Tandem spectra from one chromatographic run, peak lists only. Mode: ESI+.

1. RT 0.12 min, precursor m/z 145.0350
56.9652 (5) / 62.9294 (10) / 84.9597 (100) / 97.0076 (8) / 102.9702 (26) / 103.9555 (5) / 118.9673 (3) / 120.9807 (15) / 121.9661 (54) / 122.0192 (93)
135.0077 (3)

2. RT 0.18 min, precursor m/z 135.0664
84.9597 (9) / 91.0541 (6) / 94.9435 (5) / 97.0077 (7) / 107.0492 (8) / 115.8558 (4) / 125.0019 (5) / 135.0664 (100)

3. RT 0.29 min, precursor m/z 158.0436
75.9355 (3) / 78.9972 (7) / 84.9597 (37) / 97.0075 (45) / 102.9702 (10) / 106.9919 (34) / 111.9683 (8) / 112.9665 (5) / 116.9614 (5) / 120.9808 (6)
125.0024 (100) / 129.9788 (4) / 134.9724 (8) / 158.0440 (6)

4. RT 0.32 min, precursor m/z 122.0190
56.9652 (24) / 70.0128 (11) / 79.0180 (100) / 88.0231 (71) / 97.0076 (21) / 99.0031 (8) / 113.0187 (5) / 122.0192 (55)

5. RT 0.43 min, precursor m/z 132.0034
71.9296 (5) / 72.0812 (5) / 72.9373 (90) / 86.0965 (56) / 88.0041 (11) / 90.9031 (5) / 90.9476 (41) / 97.0077 (16) / 99.0032 (47) / 108.9580 (12)
110.0181 (24) / 113.9637 (49) / 119.0232 (11) / 122.0192 (100) / 125.9611 (9)

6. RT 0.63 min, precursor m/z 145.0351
56.9652 (4) / 62.9294 (10) / 84.9597 (93) / 97.0075 (9) / 102.9702 (25) / 103.9552 (5) / 120.9807 (13) / 121.9661 (49) / 122.0191 (100)

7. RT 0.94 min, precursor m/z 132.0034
71.9295 (6) / 72.9373 (82) / 86.0965 (16) / 88.0040 (7) / 90.9033 (4) / 90.9476 (38) / 97.0076 (15) / 99.0032 (53) / 107.9506 (5) / 108.9581 (9)
113.9636 (49) / 122.0191 (100) / 125.9610 (7)

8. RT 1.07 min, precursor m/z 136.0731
55.9348 (52) / 59.0073 (40) / 84.9599 (100) / 91.0542 (88) / 126.9561 (57)

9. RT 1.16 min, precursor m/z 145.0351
56.9652 (3) / 62.9294 (6) / 84.9598 (77) / 97.0076 (9) / 102.9703 (22) / 120.9808 (13) / 121.9661 (29) / 122.0192 (100)

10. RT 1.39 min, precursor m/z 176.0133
55.9349 (9) / 97.0076 (23) / 106.9919 (34) / 114.9715 (3) / 125.0025 (100) / 125.9613 (4) / 128.9507 (28) / 135.9452 (10) / 146.9613 (29) / 148.0184 (4)
153.9557 (11) / 158.0026 (15) / 176.0127 (20)

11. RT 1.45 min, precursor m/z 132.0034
71.9296 (4) / 72.9373 (79) / 86.0963 (13) / 88.0042 (6) / 90.9032 (5) / 90.9476 (38) / 97.0076 (14) / 99.0032 (49) / 107.9503 (5) / 108.9583 (12)
113.9636 (42) / 122.0192 (100) / 125.9609 (7)

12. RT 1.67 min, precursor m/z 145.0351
62.9294 (5) / 84.9597 (74) / 97.0076 (10) / 102.9702 (19) / 120.9809 (9) / 121.9661 (28) / 122.0192 (100)

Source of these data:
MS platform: Q Exactive
Run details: method: Kinetex 2.6 um C18; run type: pooled QC
Dataset: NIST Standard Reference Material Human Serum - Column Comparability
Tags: GNPS, NIST, Serum, Chromatography
